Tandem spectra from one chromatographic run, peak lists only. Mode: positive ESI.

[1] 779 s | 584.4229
107.084: 11, 109.103: 24, 119.087: 15, 125.094: 10, 131.085: 15, 133.103: 13, 145.102: 29, 147.118: 16, 157.103: 30, 159.118: 22, 161.137: 12, 165.090: 21, 169.100: 16, 171.116: 19, 173.134: 20, 183.115: 20, 185.128: 15, 187.149: 14, 195.115: 10, 196.121: 12, 209.128: 17, 210.134: 10, 211.148: 21, 221.155: 38, 223.153: 14, 225.168: 13, 263.181: 10, 299.140: 100, 300.141: 12, 301.142: 14, 352.240: 13, 475.994: 14, 491.353: 14, 504.351: 11, 558.018: 52, 584.424: 12

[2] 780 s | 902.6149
321.261: 5, 339.269: 15, 357.279: 7, 492.311: 100, 493.315: 33, 494.316: 6, 848.587: 4

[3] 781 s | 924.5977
108.090: 1, 153.126: 1, 164.124: 1, 302.781: 2, 351.072: 1, 359.157: 2, 447.205: 1, 483.392: 1, 492.312: 1, 493.312: 1, 514.276: 1, 532.307: 7, 533.316: 3, 732.566: 1, 840.120: 1, 906.583: 2, 921.924: 1, 922.013: 10, 923.001: 5, 924.598: 100

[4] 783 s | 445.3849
137.095: 6, 149.096: 7, 164.083: 19, 165.091: 100, 166.095: 10, 177.091: 9, 187.112: 5, 189.127: 6, 191.105: 13, 203.105: 7, 205.123: 19, 217.123: 4, 219.138: 4, 231.137: 11, 428.366: 20, 429.368: 6

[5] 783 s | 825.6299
357.278: 15, 395.289: 4, 397.251: 7, 397.310: 100, 398.313: 26, 415.320: 4

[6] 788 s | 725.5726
129.057: 1, 131.093: 1, 152.115: 1, 161.125: 1, 176.079: 1, 183.064: 2, 191.150: 1, 231.025: 1, 249.123: 1, 255.223: 1, 271.150: 1, 342.277: 1, 349.204: 1, 362.170: 1, 363.287: 5, 364.295: 1, 367.319: 5, 368.331: 1, 380.285: 1, 381.178: 1, 381.300: 1, 382.303: 2, 399.163: 1, 411.050: 1, 439.210: 1, 481.155: 1, 533.411: 1, 551.321: 1, 665.544: 3, 666.543: 1, 685.483: 1, 685.533: 2, 722.514: 1, 723.483: 2, 723.518: 2, 725.569: 100

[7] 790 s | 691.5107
100.091: 4, 118.035: 4, 119.086: 5, 123.041: 4, 136.123: 4, 140.070: 5, 184.075: 4, 197.079: 6, 205.120: 3, 223.098: 4, 265.145: 4, 267.122: 4, 269.136: 6, 303.098: 4, 309.209: 4, 311.084: 4, 323.223: 6, 329.241: 4, 339.290: 5, 341.239: 8, 350.241: 4, 351.192: 4, 353.225: 9, 354.226: 8, 359.243: 7, 361.266: 4, 395.250: 7, 409.256: 39, 410.256: 11, 437.349: 4, 473.401: 4, 538.194: 3, 631.482: 3, 688.491: 5, 689.489: 16, 691.506: 100

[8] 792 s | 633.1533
83.051: 3, 93.072: 3, 131.001: 4, 135.050: 4, 177.166: 4, 189.008: 3, 195.096: 3, 223.062: 4, 224.066: 6, 225.043: 3, 226.046: 5, 227.047: 5, 228.038: 5, 241.081: 3, 267.001: 3, 271.968: 3, 285.013: 11, 287.012: 6, 299.005: 4, 300.059: 4, 301.058: 6, 333.259: 3, 338.344: 4, 355.067: 4, 356.073: 4, 357.072: 9, 358.069: 4, 360.035: 4, 361.024: 4, 362.034: 4, 375.078: 3, 379.935: 3, 395.158: 3, 404.321: 4, 431.087: 4, 633.154: 100

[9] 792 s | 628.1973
167.057: 14, 207.031: 7, 223.064: 65, 224.066: 13, 225.044: 45, 226.043: 9, 227.025: 6, 239.095: 5, 267.000: 9, 268.005: 5, 281.052: 12, 282.057: 4, 285.011: 60, 286.009: 16, 287.003: 4, 297.085: 6, 299.064: 82, 300.064: 16, 301.060: 8, 303.018: 5, 341.018: 5, 355.073: 100, 356.070: 39, 357.069: 15, 358.067: 4, 359.030: 30, 360.028: 13, 361.025: 6, 371.102: 18, 372.105: 6, 373.086: 8, 374.084: 4, 429.093: 10, 430.092: 4, 625.039: 6

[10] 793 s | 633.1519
167.056: 1, 169.055: 1, 223.064: 4, 224.063: 2, 225.062: 5, 226.050: 1, 227.039: 2, 228.043: 1, 267.001: 1, 268.000: 1, 268.997: 1, 281.051: 1, 282.045: 1, 285.012: 3, 286.012: 3, 287.006: 3, 288.006: 1, 299.062: 4, 300.059: 2, 301.059: 5, 302.063: 2, 341.014: 1, 355.068: 5, 356.070: 4, 357.068: 10, 358.074: 3, 359.063: 2, 360.034: 1, 360.073: 1, 361.028: 3, 371.105: 1, 372.104: 1, 373.101: 2, 375.084: 1, 431.084: 1, 633.150: 100

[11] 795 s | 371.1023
111.121: 4, 149.042: 7, 151.026: 5, 167.057: 15, 169.031: 6, 225.040: 7, 247.028: 5, 266.964: 5, 266.999: 34, 267.999: 15, 268.981: 46, 269.978: 5, 270.975: 8, 281.052: 11, 283.027: 18, 284.034: 6, 285.011: 100, 286.011: 32, 287.010: 23, 288.011: 4, 299.060: 46, 300.062: 14, 301.060: 8, 303.020: 13, 355.062: 8, 368.426: 5

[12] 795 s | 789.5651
184.037: 1, 184.073: 10, 185.080: 1, 357.278: 2, 358.285: 2, 359.288: 1, 397.272: 6, 415.281: 5, 416.287: 1, 789.562: 100

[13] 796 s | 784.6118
184.074: 53, 243.215: 4, 339.272: 8, 357.280: 100, 358.283: 28

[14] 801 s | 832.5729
209.080: 4, 262.253: 24, 280.262: 26, 281.268: 7, 313.273: 100, 314.278: 20, 315.271: 4, 360.233: 15, 404.316: 16, 405.316: 7, 422.326: 28, 423.333: 9, 434.265: 11, 654.476: 15, 655.492: 6, 672.500: 31, 673.508: 11

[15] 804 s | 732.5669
121.100: 7, 135.105: 7, 135.120: 8, 149.135: 9, 159.118: 6, 161.131: 7, 163.119: 7, 184.885: 7, 193.124: 6, 201.164: 18, 203.178: 6, 215.181: 13, 221.154: 8, 229.187: 8, 243.177: 10, 243.209: 6, 247.171: 7, 257.223: 6, 262.249: 12, 264.241: 6, 272.253: 7, 275.196: 7, 280.262: 20, 304.193: 7, 306.209: 7, 318.209: 10, 321.255: 11, 339.268: 48, 340.273: 7, 357.281: 44, 358.278: 9, 414.302: 100, 415.304: 20, 503.393: 7, 552.503: 22, 553.508: 14

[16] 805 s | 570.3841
99.043: 4, 133.977: 5, 151.108: 4, 162.136: 5, 182.048: 100, 183.055: 8, 194.050: 26, 196.065: 32, 233.113: 5, 239.209: 4, 250.112: 23, 265.103: 4, 284.266: 5, 284.292: 10, 285.296: 7, 293.176: 5, 295.186: 5, 303.312: 4, 305.149: 4, 311.256: 5, 311.298: 8, 312.294: 5, 312.323: 4, 337.201: 5, 475.374: 4, 490.003: 5, 502.314: 21, 503.323: 6, 514.208: 5, 514.327: 18, 515.321: 6, 568.534: 5, 568.572: 8, 570.392: 20

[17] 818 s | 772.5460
142.085: 4, 255.216: 7, 313.273: 20, 314.275: 8, 342.274: 9, 362.305: 100, 363.310: 25, 380.314: 6, 712.587: 15, 713.590: 6, 772.545: 10

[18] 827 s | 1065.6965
138.053: 8, 168.063: 9, 186.080: 19, 204.045: 6, 204.087: 100, 205.089: 7, 250.118: 7, 252.267: 9, 264.267: 78, 265.268: 24, 266.267: 7, 282.277: 18, 283.277: 10, 299.175: 5, 366.141: 16, 401.250: 7, 409.167: 7, 413.712: 6, 451.198: 6, 502.493: 13, 503.506: 9, 520.506: 69, 521.510: 13, 522.472: 6, 522.510: 7, 649.455: 6, 682.568: 10, 683.550: 7, 844.590: 6

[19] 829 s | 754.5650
165.095: 5, 184.074: 9, 189.132: 4, 192.985: 5, 242.851: 4, 299.252: 5, 314.277: 4, 315.111: 4, 324.266: 4, 325.166: 4, 335.224: 7, 342.775: 4, 344.303: 4, 357.193: 5, 417.031: 4, 426.949: 4, 454.292: 4, 464.280: 6, 469.252: 4, 711.384: 4, 736.578: 4, 752.527: 4, 754.564: 100

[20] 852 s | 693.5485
109.103: 7, 121.013: 6, 149.137: 4, 153.050: 5, 174.135: 4, 179.904: 4, 266.284: 6, 293.180: 4, 301.258: 4, 308.305: 5, 321.242: 5, 326.311: 17, 339.283: 4, 357.283: 4, 522.520: 17, 534.524: 9, 535.527: 5, 552.537: 100, 553.537: 36, 554.532: 8

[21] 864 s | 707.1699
107.084: 4, 135.114: 3, 167.058: 7, 184.068: 4, 194.994: 4, 223.066: 6, 224.064: 6, 225.047: 6, 226.067: 3, 227.039: 5, 230.035: 4, 263.229: 4, 268.998: 4, 282.052: 3, 285.015: 4, 286.013: 8, 287.005: 6, 295.117: 3, 299.063: 8, 300.061: 8, 303.267: 3, 314.288: 3, 355.069: 12, 356.069: 7, 357.071: 9, 359.036: 8, 360.025: 6, 361.021: 5, 371.106: 5, 373.101: 4, 524.507: 3, 534.530: 6, 537.459: 3, 597.497: 7, 705.429: 3, 707.168: 100

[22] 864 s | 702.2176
149.044: 6, 167.056: 16, 184.069: 8, 195.002: 4, 223.063: 48, 224.064: 15, 225.041: 28, 226.031: 5, 227.028: 5, 267.000: 6, 281.052: 13, 285.009: 41, 286.013: 9, 297.086: 5, 299.062: 71, 300.063: 11, 301.057: 9, 303.020: 6, 304.022: 4, 341.018: 7, 355.070: 100, 356.071: 19, 357.069: 13, 359.028: 43, 360.029: 14, 361.023: 9, 371.096: 20, 372.104: 6, 373.084: 8, 429.089: 18, 431.077: 9, 445.126: 6, 699.553: 5, 700.568: 5

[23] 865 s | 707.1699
149.046: 1, 167.053: 2, 184.075: 1, 223.066: 7, 224.066: 5, 225.053: 3, 226.049: 1, 227.041: 3, 239.098: 1, 281.050: 1, 285.012: 5, 286.007: 2, 287.007: 4, 298.081: 2, 299.064: 8, 300.067: 3, 301.059: 6, 302.063: 2, 355.069: 10, 356.072: 8, 357.066: 12, 358.072: 5, 359.034: 4, 360.028: 4, 361.025: 9, 362.030: 2, 371.100: 1, 372.098: 1, 373.098: 4, 374.082: 1, 375.079: 2, 429.088: 2, 430.090: 2, 431.087: 3, 597.487: 2, 707.169: 100

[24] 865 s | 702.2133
149.048: 6, 167.057: 10, 223.064: 46, 224.066: 9, 225.042: 23, 226.043: 5, 266.997: 5, 281.054: 10, 285.010: 43, 286.008: 9, 287.005: 5, 297.084: 8, 299.062: 61, 300.062: 13, 301.061: 7, 303.023: 6, 341.019: 11, 355.070: 100, 356.071: 37, 357.067: 17, 359.029: 47, 360.030: 13, 361.026: 10, 371.101: 18, 372.104: 8, 373.090: 8, 429.090: 18, 430.092: 8, 445.122: 5

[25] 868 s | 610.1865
149.048: 6, 167.054: 34, 221.083: 17, 222.082: 8, 223.073: 8, 239.096: 45, 240.096: 25, 241.089: 10, 266.995: 17, 281.054: 13, 282.047: 5, 285.013: 42, 286.011: 25, 287.008: 13, 299.063: 42, 300.063: 17, 301.047: 6, 303.024: 17, 316.199: 6, 344.975: 9, 345.984: 6, 355.070: 100, 356.069: 44, 357.069: 21, 358.064: 9, 359.035: 6, 360.033: 5, 373.073: 6, 400.979: 10, 415.035: 7, 416.043: 8, 418.997: 21, 419.995: 10, 421.006: 10, 489.057: 6, 490.049: 6

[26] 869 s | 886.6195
323.267: 8, 341.281: 11, 357.280: 18, 358.284: 7, 494.326: 100, 495.330: 36, 850.598: 7, 884.511: 4, 884.601: 37, 886.624: 9

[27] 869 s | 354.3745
91.060: 5, 100.078: 6, 113.063: 6, 114.084: 6, 125.094: 5, 139.116: 5, 173.015: 5, 199.056: 6, 200.194: 5, 253.109: 5, 277.251: 6, 279.136: 5, 284.293: 26, 285.298: 10, 286.300: 9, 294.237: 6, 313.331: 7, 354.371: 100

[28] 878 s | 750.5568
89.064: 5, 93.065: 6, 96.088: 6, 107.088: 8, 117.096: 6, 135.118: 5, 140.066: 6, 147.116: 8, 175.129: 7, 205.116: 6, 226.088: 7, 273.179: 5, 279.127: 5, 284.238: 7, 301.256: 6, 330.192: 6, 337.109: 7, 339.279: 7, 340.254: 8, 342.278: 10, 354.254: 5, 373.275: 11, 391.289: 11, 401.267: 6, 459.299: 6, 501.378: 6, 554.375: 5, 583.507: 6, 709.380: 100, 710.213: 6, 710.382: 41, 711.282: 6, 711.379: 29, 712.385: 20, 732.491: 6, 750.546: 96

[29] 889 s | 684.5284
190.170: 4, 337.253: 5, 401.268: 100, 402.267: 25, 403.281: 39, 404.284: 10, 510.500: 5, 623.504: 15, 624.492: 5, 684.524: 28

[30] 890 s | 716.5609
237.076: 4, 247.238: 6, 252.266: 17, 253.142: 6, 264.267: 100, 265.267: 13, 282.282: 7, 305.178: 5, 307.190: 6, 402.266: 4, 433.252: 6, 506.500: 6, 518.494: 16, 519.486: 7, 536.504: 12, 537.515: 6, 538.515: 5, 656.422: 4, 657.504: 5

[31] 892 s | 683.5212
401.266: 100, 402.269: 17, 403.278: 29, 404.282: 6, 623.498: 6, 683.523: 86

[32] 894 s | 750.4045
709.381: 100, 710.385: 48, 711.378: 53, 712.380: 15

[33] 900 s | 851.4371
401.267: 50, 402.266: 16, 683.414: 5, 683.522: 100, 684.524: 40, 685.541: 10

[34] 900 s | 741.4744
115.078: 5, 135.081: 5, 136.081: 5, 138.083: 5, 163.114: 5, 165.089: 7, 184.069: 10, 197.082: 5, 201.023: 5, 209.110: 6, 215.148: 5, 233.170: 6, 239.178: 5, 310.330: 7, 342.277: 27, 346.104: 5, 391.309: 6, 401.266: 57, 402.274: 17, 430.161: 5, 451.331: 5, 455.224: 5, 489.339: 6, 623.477: 5, 624.477: 5, 676.375: 5, 683.351: 6, 683.528: 100, 684.529: 35, 685.526: 7

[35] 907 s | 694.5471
101.055: 12, 109.102: 17, 147.115: 13, 149.132: 17, 179.100: 12, 201.164: 19, 215.178: 45, 225.169: 18, 229.156: 12, 229.197: 14, 230.160: 12, 243.214: 18, 247.175: 14, 248.173: 11, 253.076: 11, 261.178: 11, 266.167: 13, 275.196: 11, 304.190: 12, 315.239: 15, 317.248: 13, 321.171: 11, 321.261: 21, 321.302: 16, 322.260: 12, 323.258: 32, 339.267: 58, 340.276: 17, 357.278: 100, 358.287: 23, 397.278: 13, 414.300: 99, 415.295: 21, 416.310: 17, 571.471: 16, 623.517: 13

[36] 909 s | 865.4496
324.257: 5, 697.437: 6, 697.537: 100, 698.541: 40, 699.545: 11

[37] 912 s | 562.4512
95.084: 4, 281.294: 15, 282.280: 100, 283.286: 5, 299.305: 21, 309.326: 19, 310.271: 8, 310.310: 94, 311.302: 7, 320.230: 9, 327.297: 4, 327.342: 15, 334.242: 18, 338.236: 5, 352.250: 7, 559.516: 28, 560.521: 26

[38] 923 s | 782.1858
115.074: 6, 147.070: 4, 148.002: 8, 150.040: 4, 167.063: 4, 184.073: 14, 223.075: 5, 224.055: 6, 225.048: 4, 226.039: 7, 281.055: 4, 284.813: 4, 286.014: 6, 289.010: 4, 299.062: 15, 300.054: 5, 301.061: 7, 306.135: 4, 355.067: 14, 356.064: 8, 356.097: 4, 357.066: 15, 358.073: 16, 359.026: 7, 359.074: 8, 360.026: 9, 361.029: 9, 362.008: 4, 372.102: 9, 373.100: 8, 397.180: 5, 418.035: 4, 431.081: 6, 467.288: 4, 559.520: 4, 782.187: 100

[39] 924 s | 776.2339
149.045: 7, 167.055: 10, 223.065: 34, 224.067: 7, 225.043: 15, 266.999: 5, 281.052: 10, 285.011: 33, 286.010: 6, 287.005: 4, 297.084: 9, 299.062: 51, 300.063: 16, 301.060: 8, 341.018: 7, 355.070: 100, 356.070: 34, 357.069: 15, 359.028: 53, 360.028: 19, 361.025: 8, 371.101: 24, 372.105: 8, 373.088: 9, 415.038: 6, 429.088: 25, 430.091: 6, 445.118: 5

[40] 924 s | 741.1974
147.066: 5, 149.046: 14, 167.055: 33, 221.083: 7, 225.044: 17, 239.095: 33, 240.096: 5, 281.051: 13, 282.054: 5, 285.008: 11, 299.062: 100, 300.062: 25, 301.060: 10, 341.016: 9, 342.019: 4, 344.978: 13, 345.979: 6, 355.069: 18, 356.067: 4, 359.028: 49, 360.028: 14, 361.025: 9, 415.036: 24, 416.041: 8, 417.033: 5, 429.086: 8, 503.103: 5

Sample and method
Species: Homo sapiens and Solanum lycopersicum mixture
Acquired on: maXis
Extract: 70/30 methanol/water, SPE Oasis HLB
Serum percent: 0
Material: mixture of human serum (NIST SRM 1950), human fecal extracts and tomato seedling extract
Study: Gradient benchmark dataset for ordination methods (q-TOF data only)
